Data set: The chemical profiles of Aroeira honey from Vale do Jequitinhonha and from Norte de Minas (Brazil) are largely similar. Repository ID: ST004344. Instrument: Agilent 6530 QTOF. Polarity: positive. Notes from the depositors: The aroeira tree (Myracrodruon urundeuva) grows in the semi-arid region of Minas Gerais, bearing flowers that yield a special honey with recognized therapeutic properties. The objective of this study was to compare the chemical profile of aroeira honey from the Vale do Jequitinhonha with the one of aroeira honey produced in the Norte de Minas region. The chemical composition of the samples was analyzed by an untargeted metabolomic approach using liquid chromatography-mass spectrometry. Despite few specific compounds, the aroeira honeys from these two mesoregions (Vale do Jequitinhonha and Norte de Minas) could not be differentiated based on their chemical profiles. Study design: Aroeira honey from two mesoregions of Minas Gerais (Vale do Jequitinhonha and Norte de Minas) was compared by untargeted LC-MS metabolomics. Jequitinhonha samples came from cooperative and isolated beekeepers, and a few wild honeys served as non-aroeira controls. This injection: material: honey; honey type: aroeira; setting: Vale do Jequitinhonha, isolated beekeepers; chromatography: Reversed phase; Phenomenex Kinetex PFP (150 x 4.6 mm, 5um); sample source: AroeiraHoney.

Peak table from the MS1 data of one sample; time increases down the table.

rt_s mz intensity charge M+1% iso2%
192 278.123 9.7e2 - - -
192 360.157 9.6e2 - - -
193 286.090 1.5e3 - - -
193 279.162 1.2e3 - - -
193 178.099 1.0e3 - - -
193 122.964 1.0e3 - - -
193 305.123 1.7e3 - - -
193 287.078 1.1e3 - - -
193 176.969 1.1e3 - - -
194 240.943 3.0e3 - - -
194 162.075 2.5e3 - - -
194 254.994 1.7e3 - - -
194 185.042 1.1e3 - - -
194 345.077 1.1e3 - - -
194 250.086 1.0e3 - - -
195 142.949 1.3e3 - - -
195 239.018 1.1e3 - - -
195 141.003 1.7e3 - - -
195 229.115 1.2e3 - - -
195 112.999 9.7e2 - - -
196 104.007 1.5e3 - - -
196 246.132 1.3e3 - - -
196 359.096 1.3e3 - - -
196 298.110 1.0e3 - - -
196 331.103 1.0e3 - - -
196 122.966 1.5e3 - - -
196 133.927 1.3e3 - - -
196 274.140 1.1e3 - - -
196 246.982 1.0e3 - - -
196 317.090 9.6e2 - - -
197 193.930 1.2e3 - - -
197 168.954 9.2e2 - - -
197 273.110 9.2e2 - - -
197 167.033 1.1e3 - - -
197 497.149 1.0e3 - - -
198 157.009 2.2e3 - - -
198 303.068 2.7e3 - - -
198 174.970 1.5e3 - - -
198 254.994 1.4e3 - - -
198 445.800 1.1e3 - - -
199 303.070 2.6e3 - - -
199 127.072 9.8e2 - - -
199 259.080 3.7e3 - - -
199 142.087 1.5e3 - - -
200 479.047 9.8e2 - - -
200 110.072 1.6e3 - - -
200 166.959 1.5e3 - - -
200 207.031 1.1e3 - - -
200 368.143 1.1e3 - - -
201 217.067 1.4e3 - - -
201 196.955 1.0e3 - - -
201 249.044 9.7e2 - - -
201 311.142 9.2e2 - - -
201 161.067 1.5e3 - - -
202 310.139 1.6e3 - - -
202 160.133 1.5e3 - - -
202 201.006 1.2e3 - - -
202 299.075 1.0e3 - - -
202 404.156 9.8e2 - - -
202 274.132 3.1e3 - - -
202 424.181 2.9e3 - - -
202 286.091 2.6e3 - - -
202 361.111 2.3e3 - - -
202 218.139 2.2e3 - - -
202 422.164 1.5e3 - - -
202 379.123 1.4e3 - - -
202 186.112 1.2e3 - - -
202 342.150 1.1e3 - - -
202 123.050 1.0e3 - - -
202 282.113 1.0e3 - - -
202 287.075 9.9e2 - - -
202 337.106 9.6e2 - - -
202 441.806 9.6e2 - - -
202 318.153 9.5e2 - - -
202 319.104 9.5e2 - - -
203 405.128 3.2e3 - - -
203 142.050 3.1e3 - - -
203 476.138 3.0e3 - - -
203 509.149 2.8e3 - - -
203 331.101 2.7e3 - - -
203 317.121 2.5e3 - - -
203 330.056 2.1e3 - - -
203 292.140 1.9e3 - - -
203 491.138 1.8e3 - - -
203 506.187 1.5e3 - - -
203 525.143 1.4e3 - - -
203 164.070 1.4e3 - - -
203 528.164 1.4e3 - - -
203 154.050 1.4e3 - - -
203 210.077 1.4e3 - - -
203 333.113 1.3e3 - - -
203 236.148 1.2e3 - - -
203 180.068 1.2e3 - - -
203 428.027 1.1e3 - - -
203 423.091 1.0e3 - - -
203 381.998 9.3e2 - - -
203 158.118 2.1e3 - - -
203 160.074 1.2e3 - - -
203 436.148 1.2e3 - - -
203 142.995 9.3e2 - - -
204 231.086 2.3e3 - - -
204 398.156 2.1e3 - - -
204 102.128 1.4e3 - - -
204 158.153 1.5e3 - - -
205 122.097 2.5e3 - - -
205 110.070 1.8e3 - - -
205 303.147 1.3e3 - - -
205 180.975 1.2e3 - - -
205 255.271 1.0e3 - - -
206 279.159 2.2e3 - - -
206 315.158 1.5e3 - - -
206 129.103 9.8e2 - - -
206 301.188 1.1e3 - - -
206 142.906 9.7e2 - - -
207 141.005 1.9e3 - - -
207 109.944 1.9e3 - - -
207 141.961 1.5e3 - - -
207 125.928 1.4e3 - - -
207 175.919 1.2e3 - - -
207 116.930 1.4e3 - - -
208 134.061 1.7e3 - - -
208 114.065 1.6e3 - - -
208 150.113 1.4e3 - - -
208 329.171 1.2e3 - - -
209 309.122 1.1e3 - - -
209 245.071 1.0e3 - - -
210 107.049 1.7e3 - - -
210 383.154 9.7e2 - - -
210 218.932 9.3e2 - - -
211 102.129 1.1e3 - - -
211 124.967 9.2e2 - - -
211 223.064 1.1e3 - - -
211 124.935 1.1e3 - - -
211 196.951 1.0e3 - - -
212 161.060 1.1e3 - - -
212 169.006 9.5e2 - - -
213 174.969 9.3e2 - - -
214 243.942 9.4e2 - - -
214 158.997 1.3e3 - - -
214 198.932 1.0e3 - - -
214 150.110 1.0e3 - - -
215 122.053 9.4e2 - - -
215 127.075 1.1e3 - - -
216 122.967 2.0e3 - - -
216 441.804 1.2e3 - - -
216 110.008 1.1e3 - - -
216 353.302 1.4e3 - - -
216 254.994 1.3e3 - - -
217 104.009 1.5e3 - - -
218 140.987 1.5e3 - - -
218 113.060 1.0e3 - - -
218 106.973 1.3e3 - - -
218 216.121 1.1e3 - - -
218 145.049 9.3e2 - - -
219 238.072 2.1e3 - - -
219 122.055 1.2e3 - - -
219 196.953 1.2e3 - - -
219 144.102 1.1e3 - - -
219 130.994 1.1e3 - - -
219 226.074 1.0e3 - - -
220 256.084 1.6e3 - - -
220 198.933 1.1e3 - - -
220 244.942 1.9e3 - - -
220 167.035 1.4e3 - - -
220 309.125 1.1e3 - - -
220 128.073 9.7e2 - - -
221 150.114 1.3e3 - - -
221 329.172 1.2e3 - - -
221 109.027 1.2e3 - - -
222 134.060 1.3e3 - - -
222 218.932 9.7e2 - - -
223 137.046 2.2e3 - - -
223 180.976 1.1e3 - - -
223 254.992 1.1e3 - - -
223 231.085 1.1e3 - - -
224 274.093 1.8e3 - - -
224 152.981 1.5e3 - - -
224 311.142 1.0e3 - - -
224 196.951 9.5e2 - - -
225 127.074 1.0e3 - - -
225 141.958 9.8e2 - - -
226 149.060 1.5e3 - - -
226 111.044 9.9e2 - - -
226 315.158 9.9e2 - - -
226 109.944 1.8e3 - - -
226 181.986 9.6e2 - - -
226 168.954 9.3e2 - - -
227 102.128 1.1e3 - - -
227 124.895 9.5e2 - - -
227 329.084 1.9e3 - - -
227 218.933 1.1e3 - - -
228 114.948 1.3e3 - - -
228 234.908 9.7e2 - - -
229 116.071 2.2e3 - - -
229 115.041 1.1e3 - - -
230 233.138 1.3e3 - - -
230 311.140 9.5e2 - - -
230 110.069 1.6e3 - - -
230 445.797 1.6e3 - - -
230 124.990 1.1e3 - - -
